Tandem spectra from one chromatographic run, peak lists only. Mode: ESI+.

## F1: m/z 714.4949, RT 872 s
119.0845 : 3; 184.0726 : 2; 252.2684 : 3; 282.2809 : 100; 283.2839 : 15; 300.2903 : 11

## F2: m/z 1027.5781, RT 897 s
269.2256 : 4; 361.2736 : 51; 362.2755 : 15; 385.2747 : 100; 386.2772 : 19; 387.2812 : 3; 502.2905 : 9; 503.2945 : 4;
526.2913 : 7; 527.2989 : 6

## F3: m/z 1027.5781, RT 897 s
62.0600 : 5; 361.2732 : 66; 362.2771 : 22; 363.2810 : 3; 385.2737 : 100; 386.2770 : 27; 387.2740 : 3; 502.2911 : 12;
526.2939 : 13; 527.2934 : 6

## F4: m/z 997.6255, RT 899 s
104.1069 : 25; 184.0725 : 30; 355.0681 : 2; 478.3258 : 5; 496.3412 : 100; 497.3427 : 28; 498.3454 : 5

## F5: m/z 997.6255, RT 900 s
104.1065 : 19; 184.0740 : 19; 185.0808 : 2; 478.3258 : 4; 496.3409 : 100; 497.3446 : 23; 498.3469 : 3

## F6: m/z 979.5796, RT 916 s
62.0608 : 6; 203.1776 : 5; 337.2743 : 100; 338.2751 : 26; 361.2731 : 95; 362.2790 : 22; 478.2938 : 12; 479.2891 : 7;
502.2925 : 21; 503.2889 : 5

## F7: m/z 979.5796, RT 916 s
62.0596 : 12; 337.2732 : 100; 338.2778 : 23; 339.2745 : 6; 361.2733 : 74; 362.2755 : 20; 478.2943 : 6; 484.2750 : 6;
502.2913 : 21; 503.2913 : 11

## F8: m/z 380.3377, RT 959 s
57.0675 : 6; 59.0498 : 4; 89.0596 : 100; 110.1038 : 4; 133.0846 : 37; 151.0951 : 8; 177.1112 : 5; 195.1219 : 36;
270.2174 : 3; 336.3281 : 10

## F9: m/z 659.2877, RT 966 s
85.0998 : 10; 117.0933 : 5; 132.0732 : 5; 184.0749 : 5; 185.0803 : 5; 239.1590 : 5; 257.0945 : 5; 551.3266 : 18;
607.3969 : 7; 659.2887 : 100

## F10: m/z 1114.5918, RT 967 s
62.0591 : 31; 142.0277 : 4; 263.2383 : 4; 306.2820 : 3; 337.2746 : 100; 338.2780 : 27; 460.2848 : 19; 461.2846 : 5;
478.2929 : 69; 479.2943 : 20

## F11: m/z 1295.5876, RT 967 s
659.2875 : 100; 660.2894 : 28; 661.2986 : 11; 662.3061 : 2

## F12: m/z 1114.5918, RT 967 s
62.0595 : 33; 216.0657 : 4; 306.2760 : 4; 337.2743 : 100; 338.2769 : 22; 460.2788 : 26; 461.2850 : 5; 478.2925 : 70;
479.2954 : 18; 480.3013 : 7

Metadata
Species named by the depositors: Homo sapiens
Instrument: 6545 Q-TOF LC/MS
Project: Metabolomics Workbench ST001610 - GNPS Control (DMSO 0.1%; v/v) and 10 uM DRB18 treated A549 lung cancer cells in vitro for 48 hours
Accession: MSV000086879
